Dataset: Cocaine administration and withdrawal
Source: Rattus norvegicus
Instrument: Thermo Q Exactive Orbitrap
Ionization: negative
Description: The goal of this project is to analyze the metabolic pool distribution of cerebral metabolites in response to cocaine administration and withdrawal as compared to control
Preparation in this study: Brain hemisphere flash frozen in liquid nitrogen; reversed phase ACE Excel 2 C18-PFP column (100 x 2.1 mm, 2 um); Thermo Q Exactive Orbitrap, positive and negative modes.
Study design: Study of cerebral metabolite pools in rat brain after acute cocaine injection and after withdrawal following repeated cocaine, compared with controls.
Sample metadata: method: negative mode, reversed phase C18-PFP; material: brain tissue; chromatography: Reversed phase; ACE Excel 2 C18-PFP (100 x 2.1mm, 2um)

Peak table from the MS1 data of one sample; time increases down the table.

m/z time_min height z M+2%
758.3 2.82 5.5e3 1 -
265.2 2.83 7.2e3 - -
379.2 2.83 2.7e4 1 15
492.5 2.83 2.4e4 1 -
761.1 2.83 1.8e4 - -
263.1 2.83 1.1e4 - -
229.2 2.83 7.7e3 - -
802.6 2.83 6.7e3 1 -
928.8 2.83 5.9e3 - -
787.8 2.83 5.9e3 - -
359.1 2.84 5.5e3 - -
522.2 2.85 1.3e4 1 -
574.2 2.85 1.1e4 1 -
544.1 2.85 5.8e3 1 -
953.0 2.85 5.5e3 - -
515.3 2.86 9.8e3 1 -
524.2 2.86 5.8e3 - -
206.0 2.87 2.3e4 - -
543.4 2.87 1.8e4 - -
340.3 2.87 9.2e3 1 -
699.1 2.88 1.8e4 1 12
721.1 2.88 6.3e3 1 -
336.1 2.89 3.6e4 1 12
870.1 2.89 5.8e3 - -
330.0 2.90 3.2e4 1 21
495.0 2.90 1.8e4 1 -
897.8 2.90 1.2e4 - -
441.3 2.90 9.8e3 - -
439.1 2.90 9.0e3 - -
930.0 2.90 7.9e3 - -
267.2 2.90 7.6e3 - -
318.1 2.90 7.3e3 - -
279.2 2.90 6.7e3 - -
633.2 2.90 5.9e3 - -
497.2 2.90 5.7e3 - -
977.0 2.90 5.4e3 - -
859.1 2.90 3.3e4 1 -
895.1 2.90 3.0e4 - -
639.9 2.90 2.7e4 1 -
642.0 2.90 2.2e4 1 -
838.9 2.90 2.1e4 - -
854.9 2.90 1.4e4 - -
240.1 2.90 1.1e4 - -
430.2 2.90 1.0e4 - -
504.2 2.90 9.3e3 - -
596.1 2.90 8.3e3 - -
815.3 2.90 8.2e3 - -
553.3 2.90 8.1e3 - -
238.1 2.90 8.0e3 - -
282.1 2.90 7.9e3 - -
476.2 2.90 7.9e3 - -
643.9 2.90 7.8e3 - -
954.2 2.90 7.4e3 - -
959.6 2.90 7.4e3 - -
986.8 2.90 6.4e3 - -
429.2 2.90 6.4e3 - -
850.9 2.90 6.0e3 - -
440.2 2.90 5.7e3 - -
662.0 2.90 5.6e3 - -
588.2 2.90 5.6e3 - -
925.5 2.90 5.5e3 - -
450.5 2.90 5.4e3 - -
519.1 2.90 5.4e3 - -
471.2 2.91 3.3e4 1 17
183.0 2.91 2.8e4 - -
825.0 2.91 1.9e4 1 -
479.3 2.91 1.8e4 1 -
749.3 2.91 1.5e4 - -
638.2 2.91 1.4e4 - -
904.9 2.91 1.3e4 - -
438.3 2.91 1.2e4 - -
658.1 2.91 1.0e4 - -
634.2 2.91 9.1e3 - -
748.3 2.91 8.9e3 - -
549.2 2.91 8.8e3 - -
258.2 2.91 8.4e3 - -
734.2 2.91 8.0e3 - -
997.2 2.91 7.6e3 - -
499.4 2.91 7.3e3 - -
984.4 2.91 6.8e3 - -
428.2 2.91 6.7e3 - -
914.3 2.91 6.6e3 - -
995.4 2.91 6.2e3 - -
207.0 2.91 6.1e3 - -
296.0 2.91 5.6e3 - -
895.8 2.91 5.4e3 - -
999.6 2.91 5.4e3 - -
842.9 2.92 3.1e4 1 -
824.0 2.92 2.2e4 - -
849.5 2.92 1.9e4 - -
840.2 2.92 1.3e4 - -
908.4 2.92 1.0e4 - -
660.1 2.92 9.2e3 - -
457.3 2.92 8.9e3 - -
982.1 2.92 8.6e3 1 -
638.0 2.92 8.1e3 - -
931.0 2.92 7.9e3 - -
486.2 2.92 7.6e3 - -
879.1 2.92 7.4e3 - -
355.2 2.92 7.3e3 - -
425.1 2.92 6.5e3 - -
716.0 2.92 6.3e3 - -
166.1 2.92 5.9e3 - -
755.8 2.92 5.8e3 - -
679.9 2.92 5.8e3 - -
847.9 2.92 5.7e3 - -
923.2 2.92 3.7e4 1 -
474.2 2.92 3.6e4 1 -
933.6 2.92 1.7e4 - -
735.0 2.92 1.6e4 - -
615.1 2.92 1.5e4 - -
383.3 2.92 1.2e4 - -
848.8 2.92 1.1e4 - -
558.1 2.92 1.0e4 - -
437.1 2.92 9.1e3 - -
573.1 2.92 8.5e3 - -
281.4 2.92 8.4e3 - -
957.2 2.92 7.9e3 - -
801.8 2.92 6.6e3 - -
790.3 2.92 6.6e3 1 -
636.9 2.92 6.1e3 - -
343.2 2.92 5.7e3 - -
445.9 2.93 2.4e4 1 -
372.1 2.93 2.3e4 1 -
581.1 2.93 2.2e4 1 -
272.1 2.93 2.1e4 1 -
583.1 2.93 1.9e4 - -
584.2 2.93 1.5e4 1 24
957.8 2.93 1.2e4 - -
466.2 2.93 1.1e4 1 -
781.9 2.93 1.1e4 - -
804.3 2.93 9.5e3 1 -
477.2 2.93 7.4e3 - -
861.0 2.93 7.1e3 - -
661.1 2.93 6.9e3 - -
909.1 2.93 6.8e3 1 -
802.9 2.93 6.6e3 - -
981.5 2.93 6.3e3 - -
785.8 2.93 6.1e3 - -
919.9 2.93 6.1e3 - -
129.0 2.93 6.0e3 - -
971.9 2.93 5.8e3 - -
961.2 2.93 5.7e3 - -
558.9 2.94 1.4e4 - -
732.0 2.94 1.3e4 1 -
628.2 2.94 1.1e4 1 -
943.8 2.94 1.0e4 - -
654.0 2.94 9.2e3 - -
560.3 2.94 8.8e3 - -
835.9 2.94 7.2e3 - -
635.1 2.94 6.4e3 - -
963.9 2.94 6.1e3 - -
754.0 2.94 6.0e3 1 -
135.1 2.94 5.7e3 - -
988.6 2.94 5.6e3 - -
758.0 2.94 5.5e3 - -
660.6 2.94 1.1e4 - -
293.2 2.94 8.5e3 1 -
989.8 2.94 7.9e3 - -
733.9 2.94 6.9e3 - -
270.0 2.95 3.7e4 - -
966.1 2.95 7.0e3 - -
340.2 2.95 6.0e3 - -
834.0 2.95 5.4e3 - -
381.9 2.96 2.0e4 1 -
747.2 2.96 1.8e4 - -
458.0 2.96 1.2e4 1 -
384.0 2.97 9.7e3 - -
786.4 2.97 7.8e3 1 -
601.8 2.98 1.4e4 1 -
766.9 2.98 1.0e4 1 -
559.4 2.98 9.1e3 - -
604.0 2.98 8.2e3 - -
312.2 2.98 8.5e3 1 -
400.1 2.98 6.0e3 - -
765.1 2.99 9.8e3 1 -
836.8 2.99 5.5e3 1 -
737.9 3.00 3.3e4 1 -
758.1 3.00 1.2e4 - -
760.2 3.00 9.3e3 - -
504.3 3.00 9.0e3 - -
424.2 3.00 7.0e3 - -
642.4 3.00 6.9e3 - -
704.9 3.00 1.1e4 1 -
770.4 3.00 7.3e3 - -
574.0 3.00 7.2e3 1 -
242.1 3.00 6.4e3 - -
557.5 3.00 5.5e3 - -
241.1 3.01 1.8e4 - -
287.1 3.01 1.7e4 1 -
271.1 3.01 1.4e4 - -
848.8 3.01 1.2e4 1 -
759.2 3.01 9.9e3 - -
528.2 3.02 3.3e4 1 7
377.2 3.02 2.5e4 1 -
726.0 3.02 2.0e4 1 -
775.2 3.02 1.7e4 1 30
397.1 3.02 1.7e4 1 -
820.3 3.02 1.1e4 1 -
795.1 3.02 9.6e3 1 -
